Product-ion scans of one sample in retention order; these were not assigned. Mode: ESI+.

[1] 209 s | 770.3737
Major (>30%) at m/z 183.1497 / 211.1432 / 292.1268 / 479.2495.
Moderate (10-30%) at m/z 136.0762 / 138.0542 / 181.0940 / 269.1141 / 293.1410 / 298.1748 / 479.1997 / 480.2498 / 502.2614 / 770.3733.

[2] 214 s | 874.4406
Major (>30%) at m/z 214.1172 / 263.1357 / 300.1304 / 313.1879 / 399.1943 / 501.2740 / 595.2896 / 612.3105 / 613.3112 / 874.4394.
Moderate (10-30%) at m/z 186.1221 / 427.2318 / 485.2560 / 578.2587.

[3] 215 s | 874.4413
Major (>30%) at m/z 214.1197 / 263.1381 / 399.1968 / 595.2855 / 612.3113 / 874.4440.
Moderate (10-30%) at m/z 186.1253 / 300.1338 / 313.1879 / 427.2277 / 501.2792 / 502.2772 / 562.2643 / 613.3091.

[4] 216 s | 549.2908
Major (>30%) at m/z 223.1443 / 251.1389.
Moderate (10-30%) at m/z 116.0728 / 120.0796 / 143.1154 / 171.1127 / 173.0883 / 215.1434 / 224.1475 / 263.1278 / 264.1405.
Minor (<10%) at m/z 233.1635 / 252.1396 / 546.3038.

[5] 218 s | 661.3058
Major (>30%) at m/z 661.3013.
Moderate (10-30%) at m/z 453.2070 / 617.2919.
Minor (<10%) at m/z 120.0820 / 136.0745 / 173.1286 / 213.1217 / 264.1284 / 281.1728 / 455.2273 / 497.2316 / 498.2379 / 541.2546 / 618.2830.

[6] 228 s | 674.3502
Major (>30%) at m/z 229.1539.
Moderate (10-30%) at m/z 186.0856 / 230.1524 / 330.2059 / 672.3218.
Minor (<10%) at m/z 177.0453 / 295.2059 / 299.1669 / 303.1261 / 303.1714 / 331.2112 / 443.2245 / 488.2330 / 674.3430.

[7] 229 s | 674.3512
Major (>30%) at m/z 229.1552.
Moderate (10-30%) at m/z 186.0859 / 230.1558 / 303.1711.
Minor (<10%) at m/z 177.0571 / 215.1369 / 267.1734 / 279.1428 / 299.1690 / 330.1974 / 443.2221 / 671.3458 / 672.2962 / 672.3945.

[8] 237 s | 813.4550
Major (>30%) at m/z 242.1128 / 313.1503 / 575.3318 / 592.3036.
Moderate (10-30%) at m/z 243.1189 / 285.1531 / 314.1528 / 493.2392 / 576.3298 / 589.3002 / 610.3177 / 703.3962 / 723.4046 / 804.4425.

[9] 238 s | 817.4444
Major (>30%) at m/z 212.1027 / 229.1535 / 242.1138 / 295.1401 / 313.1524 / 390.2095 / 392.2163 / 408.2242 / 426.2332 / 589.2958.
Moderate (10-30%) at m/z 393.2176 / 572.2795 / 590.3070 / 817.4352.

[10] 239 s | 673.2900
Major (>30%) at m/z 343.1658 / 344.1707 / 673.2933.
Moderate (10-30%) at m/z 345.1789 / 469.2548 / 548.2031 / 549.2088.
Minor (<10%) at m/z 180.0999 / 468.2503 / 470.2625 / 550.2128.

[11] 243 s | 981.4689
Major (>30%) at m/z 597.3306 / 651.3602 / 652.3651.
Moderate (10-30%) at m/z 482.2666 / 500.2783 / 536.2969 / 567.3173 / 598.3373 / 633.3483 / 634.3553.
Minor (<10%) at m/z 369.1795 / 518.2846 / 615.3379 / 653.3654.

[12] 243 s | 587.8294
Major (>30%) at m/z 187.1433 / 215.1363.
Moderate (10-30%) at m/z 147.1109 / 188.1469.
Minor (<10%) at m/z 166.0499 / 216.1396 / 260.1953 / 344.1210 / 373.2817 / 585.2927.

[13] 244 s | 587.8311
Major (>30%) at m/z 187.1440.
Moderate (10-30%) at m/z 166.0501 / 215.1394 / 260.1964 / 263.1385.
Minor (<10%) at m/z 130.0901 / 147.1143 / 188.1449 / 301.1713 / 329.1692 / 344.1230 / 373.2833 / 457.2038 / 585.2941.

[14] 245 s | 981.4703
Major (>30%) at m/z 482.2632 / 567.3169 / 597.3240 / 598.3298 / 633.3420 / 651.3593 / 652.3624.
Moderate (10-30%) at m/z 229.1562 / 369.1824 / 500.2748 / 518.2906 / 568.3244 / 615.3517 / 634.3463.

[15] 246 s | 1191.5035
Major (>30%) at m/z 462.2661 / 480.2825 / 498.2881 / 1111.5447.
Moderate (10-30%) at m/z 481.2801 / 482.2784 / 499.2961 / 516.3097 / 517.2964 / 1013.5828 / 1014.5917 / 1031.5837 / 1093.5374 / 1112.5288.

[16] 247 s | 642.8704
Major (>30%) at m/z 212.1013 / 295.1364 / 296.1327 / 313.1482 / 390.2141 / 408.2206 / 426.2366.
Moderate (10-30%) at m/z 184.1068 / 187.1469 / 199.1124 / 215.1397 / 409.2217 / 536.2332 / 589.2986.

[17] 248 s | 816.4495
Major (>30%) at m/z 229.1537 / 293.1125 / 425.2745.
Moderate (10-30%) at m/z 197.1339 / 392.1795 / 426.2803 / 462.2682 / 489.2297 / 588.3101 / 816.4487.
Minor (<10%) at m/z 294.1138 / 296.1833 / 393.1796 / 589.3060.

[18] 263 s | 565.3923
Major (>30%) at m/z 565.3937.
Moderate (10-30%) at m/z 158.0949 / 175.1183 / 512.3351 / 563.3425.
Minor (<10%) at m/z 110.0685 / 112.0837 / 120.0814 / 121.1060 / 136.0763 / 217.0829 / 226.1214 / 243.0765 / 259.1305.

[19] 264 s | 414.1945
Major (>30%) at m/z 151.0756.
Moderate (10-30%) at m/z 126.0230 / 152.0790 / 191.1081.
Minor (<10%) at m/z 121.0608 / 121.0995 / 123.0827 / 137.0618 / 139.1098 / 162.0881 / 173.0970 / 177.0977 / 186.0927 / 264.1256.

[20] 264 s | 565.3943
Major (>30%) at m/z 563.3560 / 565.3986.
Moderate (10-30%) at m/z 113.0662 / 147.1185 / 175.1187 / 187.1432.
Minor (<10%) at m/z 115.0851 / 120.0773 / 131.0936 / 158.0880 / 183.1156 / 199.1495 / 261.1605 / 353.2455.

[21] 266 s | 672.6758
Major (>30%) at m/z 173.1278 / 383.1279.
Moderate (10-30%) at m/z 180.1029 / 201.1237 / 202.0806 / 470.2637.
Minor (<10%) at m/z 271.1041 / 305.1945 / 315.1320.

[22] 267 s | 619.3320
Major (>30%) at m/z 250.1050 / 363.1937 / 477.9900 / 540.0050.
Moderate (10-30%) at m/z 206.1178 / 373.1733 / 391.1836 / 393.9690 / 413.9773 / 415.9735 / 454.2691 / 455.9885 / 475.9902 / 558.0131.

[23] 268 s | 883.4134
Major (>30%) at m/z 323.0902 / 617.2485 / 618.2526.
Moderate (10-30%) at m/z 267.1698 / 315.1363 / 439.1845 / 589.2555 / 619.2549 / 883.4174.
Minor (<10%) at m/z 324.0911 / 347.1610 / 422.1622 / 440.1924 / 493.1988.

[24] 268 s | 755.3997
Major (>30%) at m/z 353.2472 / 371.2578 / 389.2672.
Moderate (10-30%) at m/z 335.2343 / 354.2513 / 372.2608.
Minor (<10%) at m/z 116.0661 / 229.1564 / 245.1562 / 271.0978 / 295.1039 / 342.2502 / 378.1499 / 390.2680.

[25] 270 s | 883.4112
Major (>30%) at m/z 323.0897 / 617.2497 / 618.2516.
Moderate (10-30%) at m/z 267.1688 / 315.1336 / 324.0949 / 439.1864 / 493.2018 / 589.2566 / 615.2361.
Minor (<10%) at m/z 250.1440 / 422.1617 / 616.2321 / 883.4064.

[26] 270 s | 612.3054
Major (>30%) at m/z 612.3066.
Minor (<10%) at m/z 132.0995 / 159.0884 / 167.0936 / 177.0499 / 181.1033 / 207.1391 / 225.1651 / 269.1568 / 275.1454 / 323.1679 / 327.2776 / 367.1260 / 466.2281.

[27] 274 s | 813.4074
Major (>30%) at m/z 220.1316 / 237.1564 / 238.1567 / 813.4037.
Moderate (10-30%) at m/z 219.1449 / 311.2171 / 429.1990 / 577.2498 / 647.3381 / 648.3312.
Minor (<10%) at m/z 341.1069 / 391.2010 / 593.3293 / 665.3454.

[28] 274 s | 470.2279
Major (>30%) at m/z 345.1443.
Moderate (10-30%) at m/z 317.1521 / 346.1477.
Minor (<10%) at m/z 110.0696 / 145.1030 / 151.0726 / 156.0776 / 161.1356 / 171.1125 / 180.1022 / 228.0465 / 282.0969 / 284.1336 / 347.1477.

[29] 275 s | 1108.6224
Major (>30%) at m/z 591.3180 / 592.3237 / 593.3318.
Moderate (10-30%) at m/z 594.3344.
Minor (<10%) at m/z 213.1275 / 265.1552 / 267.1675 / 327.1328 / 329.1071 / 462.2644 / 515.2328 / 516.2935 / 593.2538 / 595.3532.

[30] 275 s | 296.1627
Major (>30%) at m/z 110.0604 / 124.0755 / 136.0766 / 164.0718 / 285.1576.
Moderate (10-30%) at m/z 96.0817 / 107.0501 / 125.0826 / 180.1044 / 211.1201 / 212.1317 / 270.1373 / 283.1435 / 286.1587.

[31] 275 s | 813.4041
Major (>30%) at m/z 237.1589.
Moderate (10-30%) at m/z 220.1359 / 238.1635 / 577.2540 / 813.3994.
Minor (<10%) at m/z 214.1195 / 217.1343 / 221.1510 / 339.0922 / 341.1063 / 371.2563 / 575.2464 / 647.3339 / 648.3567.

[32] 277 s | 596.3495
Major (>30%) at m/z 343.1650 / 344.1716 / 345.1755.
Moderate (10-30%) at m/z 468.2502 / 469.2535 / 470.2632 / 593.3310 / 594.3386.
Minor (<10%) at m/z 346.1776.

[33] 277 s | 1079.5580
Major (>30%) at m/z 591.3187 / 592.3203 / 593.3313.
Moderate (10-30%) at m/z 594.3375.
Minor (<10%) at m/z 591.2003 / 595.3454.

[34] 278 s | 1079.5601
Major (>30%) at m/z 591.3184 / 592.3239.
Moderate (10-30%) at m/z 593.3331 / 594.3371.
Minor (<10%) at m/z 595.3535.

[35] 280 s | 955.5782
Major (>30%) at m/z 395.2926 / 413.3051 / 431.3154.
Moderate (10-30%) at m/z 396.2979 / 414.3056 / 430.2983 / 432.3193.
Minor (<10%) at m/z 181.0468 / 271.2011 / 337.2477 / 353.2380 / 448.3149 / 464.2865 / 469.3628.

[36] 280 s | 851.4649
Major (>30%) at m/z 413.2812.
Moderate (10-30%) at m/z 169.0993 / 229.1568 / 237.1665 / 282.1942 / 414.2800 / 442.2077 / 508.2725 / 693.3830 / 851.4586.
Minor (<10%) at m/z 225.0749 / 283.1821 / 439.1919 / 562.3544.

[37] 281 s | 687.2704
Major (>30%) at m/z 180.1030 / 299.1383 / 303.1699.
Moderate (10-30%) at m/z 300.1351 / 397.1032.
Minor (<10%) at m/z 120.0863 / 137.0573 / 181.1007 / 297.1205 / 304.1738 / 398.1078 / 464.2286 / 465.2260 / 589.3023.

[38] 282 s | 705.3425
Major (>30%) at m/z 162.0549 / 190.0491 / 208.0602.
Moderate (10-30%) at m/z 126.0210 / 180.1031 / 209.0662 / 462.2660.
Minor (<10%) at m/z 163.0588 / 285.1548 / 337.2442 / 355.2642 / 410.1731 / 480.2735 / 481.2857.

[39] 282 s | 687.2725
Major (>30%) at m/z 180.1016 / 299.1378 / 303.1723.
Moderate (10-30%) at m/z 120.0793 / 397.1049 / 398.1104 / 464.2156 / 589.3054.
Minor (<10%) at m/z 137.0538 / 159.0904 / 211.1400 / 271.1711 / 300.1449 / 423.2523.

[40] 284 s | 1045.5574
Major (>30%) at m/z 555.2809 / 556.2819 / 1045.5679.
Moderate (10-30%) at m/z 209.0808 / 261.1206 / 360.1881 / 373.2740 / 374.2050 / 378.2013 / 491.2762 / 555.1703 / 622.0299 / 751.4089 / 864.4861.

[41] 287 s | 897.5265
Major (>30%) at m/z 355.2632 / 373.2746.
Moderate (10-30%) at m/z 213.1653 / 259.1573 / 353.2468 / 356.2631 / 357.2651 / 374.2748 / 390.2714 / 391.2758 / 586.3307.
Minor (<10%) at m/z 147.0707 / 270.1912 / 295.2278.

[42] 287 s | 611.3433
Major (>30%) at m/z 180.1016.
Moderate (10-30%) at m/z 181.1049 / 303.1699.
Minor (<10%) at m/z 182.0802 / 183.0906 / 185.1288 / 197.0787 / 246.1177 / 287.1460 / 304.1701 / 320.1938 / 361.1679 / 438.2235 / 447.2609.

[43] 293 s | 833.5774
Major (>30%) at m/z 353.2490 / 355.2607 / 371.2564 / 372.2620 / 373.2713 / 389.2662.
Moderate (10-30%) at m/z 354.2554 / 374.2799 / 390.2664.
Minor (<10%) at m/z 221.1385 / 261.1857 / 356.2684 / 391.2838 / 407.2911.

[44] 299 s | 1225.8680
Major (>30%) at m/z 817.5830 / 818.5861.
Moderate (10-30%) at m/z 373.2737 / 391.2842 / 409.2948 / 819.5891.
Minor (<10%) at m/z 355.2629 / 374.2773 / 392.2870.

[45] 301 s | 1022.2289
Major (>30%) at m/z 355.2632 / 373.2731 / 391.2836 / 817.5827.
Moderate (10-30%) at m/z 356.2663 / 374.2761 / 392.2875 / 409.2942 / 818.5842.
Minor (<10%) at m/z 375.2777 / 410.2974 / 819.5892.

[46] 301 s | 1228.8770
Major (>30%) at m/z 355.2622 / 373.2723 / 391.2827.
Moderate (10-30%) at m/z 356.2654 / 374.2761 / 392.2867 / 409.2939 / 817.5797 / 818.5833.
Minor (<10%) at m/z 819.5850.

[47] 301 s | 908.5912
Major (>30%) at m/z 464.2823.
Moderate (10-30%) at m/z 465.2865 / 482.2912 / 500.3040.
Minor (<10%) at m/z 466.2813 / 483.2973 / 501.3073.

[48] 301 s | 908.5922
Major (>30%) at m/z 464.2822 / 465.2876.
Moderate (10-30%) at m/z 482.2944 / 500.3053.
Minor (<10%) at m/z 466.2844 / 483.2992 / 501.3024.

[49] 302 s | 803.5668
Major (>30%) at m/z 341.2469 / 359.2574.
Moderate (10-30%) at m/z 342.2512 / 355.2633 / 360.2597.
Minor (<10%) at m/z 323.2336 / 343.2550 / 356.2666 / 373.2741 / 377.2687.

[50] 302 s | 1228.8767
Major (>30%) at m/z 355.2620 / 373.2720 / 374.2753 / 391.2822.
Moderate (10-30%) at m/z 392.2856 / 817.5795 / 818.5828.
Minor (<10%) at m/z 356.2643 / 375.2791 / 409.2927.

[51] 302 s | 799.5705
Major (>30%) at m/z 341.2472 / 355.2631 / 359.2564 / 373.2728.
Moderate (10-30%) at m/z 337.2511 / 356.2672.
Minor (<10%) at m/z 159.1185 / 323.2367 / 342.2498 / 374.2808 / 377.2727 / 391.2829.

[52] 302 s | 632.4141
Major (>30%) at m/z 355.2618 / 373.2754.
Moderate (10-30%) at m/z 161.1306 / 356.2674 / 391.2905 / 431.2722 / 465.2521.
Minor (<10%) at m/z 147.1176 / 246.1454 / 258.1504 / 337.2454 / 341.2506 / 373.2314 / 466.2604.

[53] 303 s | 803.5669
Major (>30%) at m/z 341.2466 / 359.2585.
Moderate (10-30%) at m/z 342.2511 / 355.2599 / 360.2615.
Minor (<10%) at m/z 323.2336 / 356.2649 / 373.2726 / 377.2669.

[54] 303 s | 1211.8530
Major (>30%) at m/z 341.2476 / 359.2575 / 373.2732 / 377.2671 / 803.5671.
Moderate (10-30%) at m/z 342.2468 / 355.2610 / 360.2623 / 378.2730 / 804.5726.
Minor (<10%) at m/z 374.2780 / 395.2820 / 785.5576 / 805.5790.

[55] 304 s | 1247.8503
Major (>30%) at m/z 431.2757.
Moderate (10-30%) at m/z 432.2820 / 839.5604.
Minor (<10%) at m/z 373.2723 / 840.5576.

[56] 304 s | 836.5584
Major (>30%) at m/z 373.2736 / 431.2755.
Moderate (10-30%) at m/z 374.2753 / 391.2802 / 426.3177 / 432.2769.
Minor (<10%) at m/z 283.1286 / 355.2612 / 389.2701 / 392.2908 / 424.3017 / 425.3039 / 427.3256 / 429.2586.

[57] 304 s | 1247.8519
Major (>30%) at m/z 431.2755.
Moderate (10-30%) at m/z 429.2588 / 432.2789 / 839.5620.
Minor (<10%) at m/z 373.2689 / 433.2887 / 837.5489 / 840.5683.

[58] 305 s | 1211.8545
Major (>30%) at m/z 341.2527 / 359.2553 / 360.2638 / 373.2739 / 377.2657 / 803.5703.
Moderate (10-30%) at m/z 355.2632 / 374.2707 / 378.2741 / 391.2882 / 395.2686 / 804.5674 / 804.6039.
Minor (<10%) at m/z 785.5681.

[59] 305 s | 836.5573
Major (>30%) at m/z 373.2717 / 431.2768.
Moderate (10-30%) at m/z 355.2617 / 374.2760 / 389.2682 / 391.2820 / 426.3177 / 429.2599 / 432.2780.
Minor (<10%) at m/z 283.1288 / 407.2795 / 424.3031 / 425.3066 / 427.3185.

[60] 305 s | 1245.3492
Major (>30%) at m/z 431.2769 / 837.5497 / 839.5613 / 840.5604.
Moderate (10-30%) at m/z 373.2690 / 425.3127 / 426.3225 / 429.2612 / 432.2744 / 817.5803 / 838.5587.
Minor (<10%) at m/z 424.3130 / 815.5648 / 841.5663.

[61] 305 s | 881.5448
Major (>30%) at m/z 355.2597 / 373.2742 / 374.2781.
Moderate (10-30%) at m/z 319.2386 / 337.2498 / 356.2668 / 357.2785 / 358.2776 / 391.2793.
Minor (<10%) at m/z 177.0618 / 215.1773 / 239.1465 / 339.2535 / 353.2443.

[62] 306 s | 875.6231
Major (>30%) at m/z 373.2711 / 413.3046 / 431.3122 / 432.3130.
Moderate (10-30%) at m/z 255.2098 / 355.2637 / 374.2924 / 391.2894 / 395.2921 / 411.2958 / 414.3161 / 415.3132.
Minor (<10%) at m/z 159.1171 / 449.3193.

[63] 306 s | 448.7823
Major (>30%) at m/z 140.1042 / 165.1302 / 253.1860 / 271.1650 / 349.2088 / 353.2441 / 355.2633 / 413.3051 / 431.2596 / 445.2300 / 447.2338 / 447.2664.
Moderate (10-30%) at m/z 245.1490 / 429.2305.

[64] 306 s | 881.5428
Major (>30%) at m/z 355.2613 / 373.2740.
Moderate (10-30%) at m/z 356.2645 / 357.2822 / 374.2776 / 391.2832.
Minor (<10%) at m/z 116.0680 / 177.0560 / 215.1336 / 239.1438 / 251.1066 / 337.2497 / 353.2397 / 477.2881.

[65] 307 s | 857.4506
Major (>30%) at m/z 204.0977 / 333.1411 / 446.2230 / 516.2852.
Moderate (10-30%) at m/z 133.0572 / 187.0727 / 355.2601 / 373.2735 / 385.2448 / 428.1948 / 447.2662 / 488.3008 / 517.2810 / 755.8875.

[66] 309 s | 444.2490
Major (>30%) at m/z 138.0908.
Moderate (10-30%) at m/z 122.0626 / 140.1081 / 207.1485 / 235.1420 / 251.1771 / 279.1695 / 444.2468.
Minor (<10%) at m/z 94.0662 / 120.0821 / 139.0936 / 297.1729.

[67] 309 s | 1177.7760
Major (>30%) at m/z 279.2314.
Moderate (10-30%) at m/z 280.2334 / 373.2759 / 391.2867.
Minor (<10%) at m/z 355.2692 / 374.2770 / 392.2865.

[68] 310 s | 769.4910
Major (>30%) at m/z 279.2300.
Moderate (10-30%) at m/z 187.1491 / 195.1397 / 209.1481 / 223.1724 / 280.2373 / 355.2629 / 373.2665.
Minor (<10%) at m/z 123.1151 / 137.1333 / 163.1472 / 181.1227 / 374.2805 / 395.2930.

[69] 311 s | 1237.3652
Major (>30%) at m/z 373.2746 / 391.2851 / 431.2729 / 817.5825 / 818.5901 / 839.5679 / 840.5685.
Moderate (10-30%) at m/z 374.2697 / 392.2914 / 426.3186 / 427.3246 / 819.5939 / 841.5800.
Minor (<10%) at m/z 432.2849.

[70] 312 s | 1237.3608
Major (>30%) at m/z 391.2809 / 426.3236 / 431.2792 / 817.5835 / 818.5856 / 839.5625 / 840.5667.
Moderate (10-30%) at m/z 373.2762 / 392.2805 / 817.4893 / 819.5809 / 841.5756.
Minor (<10%) at m/z 426.2831 / 432.2809.

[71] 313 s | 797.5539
Major (>30%) at m/z 353.2457 / 355.2615 / 371.2576 / 373.2693.
Moderate (10-30%) at m/z 354.2463 / 356.2694 / 372.2552 / 389.2647 / 391.2813 / 395.2799.
Minor (<10%) at m/z 155.1046 / 374.2745 / 386.1891 / 392.2858.

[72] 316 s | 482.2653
Major (>30%) at m/z 176.1066.
Moderate (10-30%) at m/z 86.0976 / 158.0986 / 160.0746 / 169.1315 / 177.1077 / 188.1420 / 245.1627 / 289.1918 / 335.1915.
Minor (<10%) at m/z 120.0798 / 132.0816 / 160.1101 / 279.1685.

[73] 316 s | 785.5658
Major (>30%) at m/z 361.2852 / 379.2949.
Moderate (10-30%) at m/z 362.2879 / 380.2975.
Minor (<10%) at m/z 279.2321 / 344.2567.

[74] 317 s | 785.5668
Major (>30%) at m/z 361.2829 / 379.2940.
Moderate (10-30%) at m/z 380.2963.
Minor (<10%) at m/z 344.2559 / 362.2862.

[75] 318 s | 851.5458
Major (>30%) at m/z 361.2838 / 379.2940.
Moderate (10-30%) at m/z 362.2909 / 380.2981 / 445.2609 / 445.3050.
Minor (<10%) at m/z 177.0533 / 273.1864 / 355.2643 / 357.2783 / 371.2552 / 379.2406 / 446.3068.

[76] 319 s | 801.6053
Major (>30%) at m/z 355.2615 / 361.2861 / 379.2961.
Moderate (10-30%) at m/z 362.2892 / 373.2731 / 380.3027 / 391.2849.
Minor (<10%) at m/z 159.1182 / 161.1376 / 177.0540 / 344.2560 / 365.3111 / 392.2866 / 405.3156.

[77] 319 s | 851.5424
Major (>30%) at m/z 379.2970.
Moderate (10-30%) at m/z 361.2852 / 362.2923 / 380.2957 / 445.2599 / 445.3023.
Minor (<10%) at m/z 133.0372 / 177.0551 / 311.1783 / 337.2456 / 344.2566 / 365.3192 / 391.2968 / 580.2583.

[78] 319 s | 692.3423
Major (>30%) at m/z 379.2965.
Moderate (10-30%) at m/z 361.2861 / 380.3002.
Minor (<10%) at m/z 130.0655 / 187.1481 / 303.1715 / 362.2937 / 373.2764 / 462.2593.

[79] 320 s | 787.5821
Major (>30%) at m/z 361.2843 / 379.2959 / 380.2981.
Moderate (10-30%) at m/z 362.2885.
Minor (<10%) at m/z 279.2260 / 344.2574 / 363.2906 / 365.3187 / 381.3030.

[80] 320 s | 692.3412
Major (>30%) at m/z 379.2951.
Moderate (10-30%) at m/z 130.0652 / 177.0539 / 260.1964 / 291.1977 / 361.2878 / 380.2998 / 480.2801 / 498.2923.
Minor (<10%) at m/z 359.3327 / 373.2710 / 378.1575 / 381.3008 / 462.2725.

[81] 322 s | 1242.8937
Major (>30%) at m/z 373.2713 / 426.3212 / 431.2751 / 817.5834 / 818.5861.
Moderate (10-30%) at m/z 374.2704 / 423.2738 / 424.3041 / 427.3192 / 429.2602 / 432.2792 / 819.5848 / 834.6166 / 839.5735.

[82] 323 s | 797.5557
Major (>30%) at m/z 355.2619 / 373.2732.
Moderate (10-30%) at m/z 356.2657 / 374.2778 / 389.2678.
Minor (<10%) at m/z 337.2508 / 353.2444 / 357.2699 / 371.2583.

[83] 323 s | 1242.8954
Major (>30%) at m/z 426.3209 / 431.2766 / 817.5839 / 818.5868 / 834.6096.
Moderate (10-30%) at m/z 373.2745 / 427.3240 / 819.5861 / 835.6163 / 839.5651.
Minor (<10%) at m/z 374.2783 / 429.2602 / 432.2831 / 837.5479.

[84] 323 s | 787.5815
Major (>30%) at m/z 361.2830 / 379.2941.
Moderate (10-30%) at m/z 362.2861 / 380.2982.
Minor (<10%) at m/z 301.2145 / 355.2666 / 365.3176 / 373.2811.

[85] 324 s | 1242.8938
Major (>30%) at m/z 426.3197 / 817.5836 / 818.5859 / 834.6116.
Moderate (10-30%) at m/z 373.2734 / 427.3244 / 431.2773 / 819.5936 / 835.6185.
Minor (<10%) at m/z 374.2764 / 428.2385 / 428.3279 / 836.6130 / 839.5689.

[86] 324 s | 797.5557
Major (>30%) at m/z 355.2613 / 373.2729.
Moderate (10-30%) at m/z 356.2652 / 374.2766 / 389.2697.
Minor (<10%) at m/z 337.2517 / 353.2439 / 371.2587 / 390.2706.

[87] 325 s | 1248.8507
Major (>30%) at m/z 426.3201 / 427.3266 / 431.2756 / 818.5938 / 839.5687 / 840.5692.
Moderate (10-30%) at m/z 373.2722 / 374.2812 / 428.2448 / 429.2466 / 432.2760 / 817.5862 / 819.5870 / 841.5664.

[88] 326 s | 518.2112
Major (>30%) at m/z 393.1273 / 394.1315.
Moderate (10-30%) at m/z 162.1133 / 164.0711.
Minor (<10%) at m/z 130.0919 / 136.0778 / 175.1552 / 180.0992 / 195.0938 / 201.1211 / 347.1203 / 465.2435 / 515.3359 / 516.3217.

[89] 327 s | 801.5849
Major (>30%) at m/z 355.2636 / 373.2741.
Moderate (10-30%) at m/z 356.2675 / 357.2784 / 374.2769.
Minor (<10%) at m/z 337.2555 / 391.2863.

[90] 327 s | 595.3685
Major (>30%) at m/z 180.1019 / 188.0710 / 205.1000.
Moderate (10-30%) at m/z 159.0920 / 205.0764 / 206.1000 / 210.0921 / 238.0829 / 256.0916 / 303.1723 / 323.1733 / 345.1768 / 357.2768.
Minor (<10%) at m/z 243.1848.

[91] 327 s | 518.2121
Major (>30%) at m/z 393.1273.
Moderate (10-30%) at m/z 164.0679 / 166.0890 / 214.0309 / 394.1234 / 467.2657 / 515.3330 / 516.3410.
Minor (<10%) at m/z 120.0795 / 177.0543 / 179.0947 / 228.0419 / 375.1013 / 449.2565.

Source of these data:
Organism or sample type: Mus musculus
Mass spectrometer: maXis
Preparation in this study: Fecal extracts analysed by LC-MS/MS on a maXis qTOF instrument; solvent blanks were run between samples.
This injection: material: feces; time: before antibiotics; treatment: antibiotics (ampicillin, vancomycin, neomycin, metronidazole) and bile acid gavage; method: maXis qTOF, LC-MS/MS
Study: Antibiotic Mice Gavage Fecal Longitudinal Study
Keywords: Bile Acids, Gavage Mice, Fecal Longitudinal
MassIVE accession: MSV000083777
